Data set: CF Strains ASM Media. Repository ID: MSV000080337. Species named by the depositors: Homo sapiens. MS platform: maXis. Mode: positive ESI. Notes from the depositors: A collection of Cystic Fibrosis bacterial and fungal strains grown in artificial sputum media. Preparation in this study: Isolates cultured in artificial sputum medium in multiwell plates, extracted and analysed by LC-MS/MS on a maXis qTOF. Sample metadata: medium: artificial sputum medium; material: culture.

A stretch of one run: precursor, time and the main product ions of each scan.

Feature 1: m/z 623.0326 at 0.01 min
623.034 100
540.005 51
558.021 48
477.992 40
475.995 35
413.981 34
331.950 16
220.197 16
393.974 15
329.950 14
352.954 14
373.988 13
325.755 12
56.931 11
455.989 10
354.940 10
494.018 10
248.981 9
332.958 9
372.949 9
415.968 9
559.016 9
228.970 9
309.959 9
478.972 8
290.928 8
351.967 8

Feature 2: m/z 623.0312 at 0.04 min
623.030 100
477.989 45
540.005 36
541.004 22
435.971 20
125.995 18
455.993 18
558.017 16
415.969 15
393.971 15
331.955 13
311.997 12
496.003 12
498.013 12
169.999 11
207.971 11
411.980 11
290.004 10
332.939 10
494.000 9
331.003 8
353.956 8
373.972 8
289.939 7
414.958 7
476.001 7
542.007 7
540.088 7

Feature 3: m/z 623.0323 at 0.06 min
623.033 100
540.006 96
475.995 32
415.972 29
455.985 25
558.009 22
541.004 21
477.990 19
393.964 18
269.936 12
227.996 11
289.945 11
371.965 11
230.000 10
478.988 10
291.940 10
333.997 10
165.026 10
413.977 9
440.981 9
353.998 9
395.973 8
494.004 8
331.948 7
287.948 7
373.961 7

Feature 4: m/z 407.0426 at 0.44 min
215.016 100
226.995 11
207.011 10
216.020 8
224.974 7
221.044 7
79.903 7
144.975 7
163.043 6
169.010 6
164.106 5

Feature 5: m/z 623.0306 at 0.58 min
623.033 100
540.006 86
393.970 53
558.019 49
477.989 40
351.956 38
519.997 31
541.016 30
455.990 26
475.988 25
415.966 22
352.013 20
284.024 18
462.845 18
539.777 18
205.981 17
266.092 17
230.968 17
429.994 17
332.946 16
237.825 16
331.947 14
309.946 14
413.978 14
186.967 12
414.973 11

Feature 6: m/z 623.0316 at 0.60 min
623.031 100
540.008 78
477.987 53
558.020 52
413.978 28
415.971 25
455.983 25
475.998 25
457.983 23
373.964 21
371.965 21
395.964 21
541.005 20
393.969 18
125.989 16
269.938 16
334.927 16
478.795 16
128.983 15
414.987 15
287.950 15
396.011 15
559.012 13
331.952 13
351.953 12
289.948 11
354.009 10

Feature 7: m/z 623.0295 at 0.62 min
540.006 100
623.033 92
558.017 42
455.987 37
415.980 28
541.004 26
393.971 25
477.993 25
351.955 19
289.944 17
310.016 16
413.122 15
291.940 15
349.968 15
475.991 14
413.976 14
265.945 14
328.123 14
105.986 14
543.083 14
559.020 14
130.048 14
309.938 13
334.937 12
352.940 12
353.957 12
457.977 11
416.978 10
480.014 10
125.988 10
411.982 10

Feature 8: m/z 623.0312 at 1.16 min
540.006 100
623.034 82
475.996 66
477.994 50
413.973 41
541.014 37
415.977 23
206.972 21
455.988 19
393.972 18
558.014 17
287.944 17
331.955 17
416.976 15
333.946 15
352.944 15
478.994 14
291.936 14
300.122 14
351.960 14
217.058 13
394.979 13
351.129 13
427.991 13
135.003 13
246.982 12
541.996 12
125.991 12
227.957 12
539.814 12
602.016 12
165.942 12
559.024 12
356.427 11
262.888 11
208.961 11

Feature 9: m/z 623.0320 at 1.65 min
540.005 100
623.030 70
475.997 40
455.985 36
477.992 32
558.012 30
415.969 28
393.972 26
199.053 18
333.939 16
457.969 15
541.007 15
413.974 14
331.021 14
331.950 14
248.986 13
373.965 13
477.026 13
204.971 13
308.992 12
416.006 12
586.731 12
273.000 12
289.940 12
352.987 11
150.948 11
429.887 11
308.038 11
229.973 11
245.949 10
351.007 10
291.920 10
460.923 10
558.125 10
287.943 10
333.997 10

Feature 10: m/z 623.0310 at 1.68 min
623.026 100
540.010 83
331.951 45
475.989 44
415.970 42
558.021 42
289.939 27
309.943 25
477.986 25
499.332 23
292.913 22
392.948 22
413.972 22
559.016 21
373.956 21
422.014 20
456.941 20
290.930 20
253.989 19
455.988 19
456.032 19
494.007 19
352.947 18
412.872 18
323.002 18
334.942 18
541.044 18
409.921 17
432.951 17
446.170 17
567.786 17
206.968 16
478.979 16
173.969 16
544.748 16
125.988 16

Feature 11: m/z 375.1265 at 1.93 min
199.057 100
200.058 34
119.063 17
166.093 15
184.993 12
216.049 11
154.940 10
152.036 10
136.929 10
139.032 10
222.895 8
201.063 8
163.190 8
202.048 6
293.151 6
201.213 5

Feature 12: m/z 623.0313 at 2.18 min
623.034 100
540.008 83
477.993 57
558.019 41
393.974 40
476.004 39
413.979 34
415.973 29
270.922 28
455.988 27
331.952 27
311.011 23
436.727 23
617.429 20
309.954 20
602.024 20
559.022 19
507.938 18
351.011 17
277.933 17
264.952 17
558.141 17
336.837 16
540.072 16
199.061 16
248.976 16
105.010 16
308.353 16
391.979 16
409.974 16
269.937 15
288.924 15
247.996 15
282.900 15
348.858 15
395.978 15

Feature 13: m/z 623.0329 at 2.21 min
540.006 100
477.992 74
623.033 66
475.986 41
415.971 29
558.015 20
268.927 17
145.016 16
354.793 15
395.972 14
435.976 14
206.975 14
287.933 14
286.811 14
270.988 14
276.107 13
247.902 13
457.980 13
393.968 12
504.932 12
288.994 12
349.968 12
577.046 12
191.958 12
225.933 12
541.076 12
606.424 12
282.839 11
337.038 11
476.988 11
551.964 11
559.024 11
246.917 10
304.924 10
331.959 10
351.957 10

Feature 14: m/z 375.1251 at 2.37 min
199.057 100
133.072 13
145.047 12
200.061 12
285.278 12
201.086 11
167.996 9
199.126 8
222.083 8
260.085 7
260.136 6
271.043 5

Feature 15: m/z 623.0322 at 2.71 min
623.032 100
540.007 86
478.978 41
541.000 40
477.987 39
316.225 38
415.968 35
287.937 34
455.992 34
200.067 32
172.058 31
307.923 31
125.989 30
466.788 30
437.675 29
188.012 29
416.958 29
239.093 28
198.848 28
288.929 28
391.974 28
271.033 27
152.059 27
248.914 27
289.935 27
477.530 27
261.083 26
399.194 26
586.943 26
413.987 25
452.994 25
590.087 25
156.075 24
302.102 24
457.996 24
116.069 23

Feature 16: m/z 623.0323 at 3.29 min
477.988 100
623.031 76
540.008 63
558.026 44
393.975 36
377.108 29
541.020 28
320.072 27
395.980 26
546.322 26
354.258 26
423.163 25
266.932 24
444.287 24
514.116 24
168.977 24
243.943 24
278.971 24
478.992 24
331.963 23
397.029 23
529.189 23
79.063 23
356.953 23
472.989 23
165.944 22
561.127 22
337.658 22
274.955 22
295.129 22
297.949 22
125.994 21
289.934 21
558.080 21
411.678 21
206.966 20

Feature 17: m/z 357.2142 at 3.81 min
216.122 100
202.107 42
159.068 40
84.079 24
324.223 22
102.091 21
123.115 21
250.159 21
339.143 19
217.125 18
102.055 17
196.047 15
341.243 15
115.038 14
187.016 14
121.833 13
207.100 13
204.133 12
245.146 12
145.052 12
242.195 12
140.066 12
173.079 12
179.029 12
284.181 12
143.100 11
140.139 11
227.142 10
163.127 10
242.145 10
177.019 10
325.217 10
128.992 10
298.193 10
171.045 9
242.006 9

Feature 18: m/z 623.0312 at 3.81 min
540.000 100
623.033 60
477.987 51
120.079 43
393.974 39
413.982 32
252.145 28
136.100 24
331.955 24
433.985 22
291.937 21
390.950 21
199.075 21
204.005 19
76.886 19
213.096 19
372.091 18
242.148 18
191.124 18
269.937 18
490.945 18
50.930 17
225.163 17
112.987 17
197.078 17
241.076 17
242.975 17
167.032 17
249.023 17
265.116 17
620.504 17
367.188 17
386.183 17
147.083 16
489.396 16
541.016 16

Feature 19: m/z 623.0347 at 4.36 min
623.033 100
540.009 81
558.020 59
477.983 47
331.951 32
455.980 28
352.946 26
329.963 25
541.007 25
204.969 24
341.262 24
226.050 24
475.987 23
290.926 23
395.992 23
457.986 23
334.924 22
181.097 20
359.233 20
478.048 20
201.126 19
274.939 19
365.225 19
181.986 19
287.944 19
605.714 19
201.148 18
621.277 18
416.952 18
437.974 18
620.510 18
558.996 18
248.980 17
331.018 17
269.935 17
324.128 17

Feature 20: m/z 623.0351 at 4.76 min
623.030 100
540.005 98
477.996 39
455.991 31
475.998 30
393.968 24
290.933 23
335.015 23
478.974 23
167.936 22
421.970 21
443.106 21
200.858 21
169.096 20
269.929 20
204.978 20
490.000 20
123.116 19
185.979 19
249.959 19
456.538 19
139.047 19
296.011 19
301.184 18
352.031 18
395.059 18
188.005 18
407.025 18
312.995 18
351.965 18
192.962 17
263.166 17
272.840 17
405.138 17
621.456 17
335.234 17

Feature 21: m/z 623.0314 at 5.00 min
623.034 100
540.002 70
558.017 50
353.954 29
393.974 29
477.989 26
413.985 23
368.725 22
331.954 22
475.997 20
456.003 20
541.014 20
245.953 20
582.138 19
377.028 18
118.134 18
186.963 18
265.797 18
134.057 17
201.143 17
426.121 17
457.984 17
370.242 17
400.208 16
80.957 15
162.050 15
168.000 15
189.958 15
274.870 15
416.960 15
479.007 15
581.227 15
120.072 14
182.085 14
451.004 14
559.006 14

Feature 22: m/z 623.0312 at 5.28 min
623.030 100
477.988 100
540.005 98
229.924 55
558.013 40
457.991 37
162.060 36
475.996 36
369.252 35
188.064 34
245.931 34
146.981 33
455.984 33
136.111 32
331.832 32
351.961 31
518.049 31
110.073 31
266.987 31
232.918 30
477.065 30
244.959 30
337.844 29
394.008 29
395.964 29
124.111 28
288.929 28
158.969 28
191.963 28
248.986 28
289.950 27
290.936 27
123.074 26
272.951 26
391.988 26
422.954 26

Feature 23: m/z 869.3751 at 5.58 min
335.075 100
261.036 24
98.982 16
173.024 14
451.170 12
211.207 11
219.122 11
89.873 10
586.217 10
586.337 10
336.078 9
308.978 9
355.247 9
135.001 9
115.039 9
155.014 9
472.302 9
158.056 8
296.052 8
100.946 8
106.064 8
130.105 8
316.027 8
682.993 8
443.098 7
496.290 7
211.145 7
516.748 7
543.127 7
656.277 7
247.017 7
289.105 7
325.196 7
616.861 7
661.865 7
368.130 7

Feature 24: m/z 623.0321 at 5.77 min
623.034 100
540.008 72
558.024 37
393.976 35
455.987 34
123.996 32
84.059 30
188.018 29
477.990 29
145.055 28
225.990 26
415.239 26
230.154 25
451.536 25
541.019 25
363.999 25
270.990 24
324.286 24
331.952 23
265.003 23
413.265 22
352.024 22
125.991 21
513.053 21
121.106 21
391.975 21
310.924 20
416.942 20
481.003 20
353.936 19
620.416 19
180.041 19
246.923 19
250.142 19
310.983 19
290.936 19

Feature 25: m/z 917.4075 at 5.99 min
453.188 100
454.190 47
487.208 35
514.225 12
876.178 11
826.763 9
297.130 9
456.963 9
217.082 9
431.194 9
455.312 9
488.215 9
290.307 8
180.888 8
333.112 8
491.114 8
535.018 8
298.135 8
624.736 8
215.101 7
670.196 7
789.263 7
227.172 7
359.181 7
674.351 7
337.264 7
455.196 7
484.844 7
457.147 7
838.827 7
888.844 7
837.020 6
665.952 6
456.118 6
582.767 6
617.825 6

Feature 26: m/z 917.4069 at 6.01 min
453.189 100
488.208 35
454.194 32
260.111 23
487.209 21
304.966 18
279.071 17
361.017 17
533.065 17
353.129 16
591.532 16
133.067 16
596.280 16
426.876 15
837.249 15
211.099 14
315.208 14
597.067 14
303.163 14
372.920 14
654.974 14
792.309 14
259.025 13
666.793 13
313.294 13
562.941 12
581.083 12
681.010 12
403.348 12
471.309 12
678.957 12
881.026 12
455.190 12
455.229 11
233.201 11
464.866 11

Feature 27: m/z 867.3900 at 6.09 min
453.171 100
437.192 91
455.169 35
454.174 31
438.196 28
176.950 12
416.683 11
222.881 11
133.975 11
274.139 11
413.989 11
284.889 10
486.587 10
339.176 10
865.057 9
99.030 9
452.186 9
169.145 9
401.115 9
330.259 8
426.790 8
453.231 8
352.920 8
456.161 8
476.211 8
848.996 8
177.048 7
648.296 7
752.252 7
233.170 7
469.184 7
627.193 7
282.278 7
635.364 7
437.246 7
451.295 7

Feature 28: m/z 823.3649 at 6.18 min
437.193 100
438.203 19
320.342 16
391.082 16
440.211 15
195.152 15
410.348 15
227.004 14
268.038 13
758.984 13
632.901 13
129.064 12
426.773 12
111.045 12
140.040 12
406.921 11
439.261 11
535.551 11
407.290 11
694.894 11
272.161 11
453.193 11
511.115 11
560.831 11
336.104 10
493.005 10
666.727 10
407.205 10
568.198 10
585.158 10
207.012 10
439.194 10
176.068 10
479.152 10
581.260 9
587.050 9

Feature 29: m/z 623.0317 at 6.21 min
324.141 100
155.032 67
277.142 48
540.008 37
437.187 35
623.033 33
279.116 27
278.137 19
455.987 19
399.087 17
558.006 17
274.988 17
176.068 16
123.120 15
209.140 15
457.981 14
322.245 14
442.166 14
395.964 14
179.136 13
475.998 13
331.952 12
416.017 12
330.042 12
438.185 12
486.947 12
339.341 12
236.101 12
290.923 12
494.012 12
211.102 12
269.926 12
413.018 12
284.940 11
224.984 11
292.920 11

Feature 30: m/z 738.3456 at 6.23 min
437.194 100
438.196 38
437.239 15
439.196 13
324.154 10
120.085 8
323.216 8
503.039 7
118.085 7
346.005 7
155.047 7
559.231 6
295.125 6
459.081 6
246.081 6
362.866 6
368.878 6
715.305 6
194.015 6
233.076 6
437.438 6
573.146 6
308.775 6
339.084 6
251.130 6
613.040 6
635.043 5
437.089 5
321.268 5
343.174 5
659.060 5
672.983 5
277.142 4
415.223 4
568.004 4
440.890 4

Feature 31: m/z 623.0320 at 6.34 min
540.008 100
623.028 87
477.988 36
476.004 33
446.267 30
59.893 30
415.308 29
455.990 28
146.004 27
228.991 27
269.175 27
415.024 26
438.203 26
134.998 25
329.158 25
331.948 25
143.117 25
343.867 24
403.875 24
415.982 24
393.015 23
289.957 23
454.951 23
396.973 22
457.175 22
440.165 22
125.991 21
351.966 21
288.933 21
306.119 21
476.992 21
354.939 20
618.234 20
151.004 19
313.277 19
325.167 19

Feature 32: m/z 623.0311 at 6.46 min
623.030 100
540.008 66
415.978 55
558.017 50
541.016 34
477.987 28
204.975 25
456.004 23
559.020 23
266.972 22
184.067 21
365.055 21
166.088 21
383.229 20
475.990 20
395.213 20
140.071 19
496.051 19
331.955 19
411.982 18
353.014 18
476.992 17
431.976 17
526.221 17
277.142 16
414.972 16
462.893 16
531.900 16
206.964 16
242.997 16
110.023 16
533.533 15
166.154 15
254.074 15
351.957 15
382.894 15

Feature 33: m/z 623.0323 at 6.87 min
477.998 100
413.969 80
540.003 65
478.996 60
623.027 52
393.963 51
292.927 48
315.250 47
541.011 44
559.034 44
192.084 43
206.252 43
290.012 41
271.931 40
109.099 39
366.454 39
574.622 39
443.232 37
131.848 36
567.147 36
267.979 35
124.027 35
268.132 33
373.961 33
436.316 33
135.006 33
332.945 33
207.055 32
349.965 32
420.819 32
458.128 32
475.997 32
306.245 31
481.679 31
371.126 30
391.145 30

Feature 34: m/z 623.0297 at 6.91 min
540.006 100
623.032 65
477.986 60
407.180 48
558.020 37
229.085 36
307.185 32
125.988 31
243.285 31
392.208 31
477.006 31
192.970 29
375.956 29
528.783 29
277.211 28
184.070 28
239.136 28
472.160 28
323.120 27
441.000 27
447.019 27
483.256 27
164.919 26
475.993 26
212.137 26
185.091 25
385.962 25
269.994 24
273.129 24
344.849 24
258.277 24
358.202 24
554.101 24
315.099 23
457.970 23
478.986 23

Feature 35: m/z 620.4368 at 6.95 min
540.004 100
89.058 42
415.979 38
304.984 38
248.977 37
177.120 35
229.919 35
277.188 34
397.358 33
463.282 33
156.981 33
168.007 32
185.947 32
469.369 32
477.991 32
558.017 32
125.094 31
414.000 31
540.988 31
221.116 30
295.146 28
425.219 28
149.098 28
240.993 28
402.981 28
581.400 28
121.060 27
230.833 27
209.114 26
322.252 26
309.957 26
478.979 26
245.997 25
393.969 25
274.932 25
353.219 25

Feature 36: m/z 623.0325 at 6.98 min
623.039 100
540.013 87
393.971 55
415.971 45
477.995 44
274.945 39
184.078 38
238.233 36
558.021 36
416.975 36
342.895 34
475.994 33
476.051 33
351.957 33
392.956 32
265.049 31
239.998 29
176.866 29
498.010 29
125.989 28
289.951 28
412.724 28
541.013 28
201.010 27
285.957 27
614.085 27
243.282 27
177.114 26
389.955 26
427.978 25
133.063 24
395.984 24
531.304 24
250.135 24
349.240 24
353.959 24

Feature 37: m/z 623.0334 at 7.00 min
540.004 100
623.027 78
455.983 34
415.985 34
126.997 30
233.185 28
373.965 28
353.964 27
289.958 23
293.240 23
221.119 22
291.934 22
293.196 22
311.004 21
194.996 21
559.001 20
598.281 19
399.246 19
475.993 19
559.053 19
520.033 18
148.954 18
289.004 18
355.273 18
477.994 18
495.188 18
619.119 18
352.957 18
173.108 17
582.243 17
558.013 17
245.947 17
391.979 16
457.988 16
585.351 16
413.964 15

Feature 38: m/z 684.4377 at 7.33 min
684.427 100
355.319 88
183.170 39
407.213 37
150.994 35
175.091 35
356.331 35
493.000 35
626.053 35
133.088 34
287.027 34
646.353 34
178.025 33
437.018 33
570.983 33
186.888 32
381.848 32
211.041 31
510.445 30
588.345 30
403.144 29
405.178 29
100.948 29
320.997 29
425.083 29
247.207 28
316.313 27
534.020 27
539.006 27
334.957 25
419.149 25
430.431 25
443.190 25
677.285 25
600.758 25
645.009 24

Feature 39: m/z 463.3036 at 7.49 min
463.304 100
199.092 11
127.038 11
171.066 10
256.001 10
173.132 9
240.065 9
306.892 9
345.230 8
338.166 8
111.041 8
243.288 8
341.233 8
439.232 8
215.098 8
253.160 8
435.146 8
259.166 7
251.839 7
308.961 5
377.190 5
357.179 4

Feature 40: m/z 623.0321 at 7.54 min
540.001 100
477.979 86
623.034 85
416.969 45
558.016 44
364.288 41
415.971 41
373.961 38
285.178 37
455.992 36
352.965 34
140.902 33
307.254 33
133.086 31
478.050 31
211.073 30
247.924 30
541.013 30
386.196 29
313.273 29
457.996 29
99.079 28
316.190 28
167.024 28
405.342 28
185.077 27
329.198 27
475.987 27
296.938 26
311.194 26
620.423 26
80.951 24
345.229 24
155.007 23
190.970 23
312.943 23
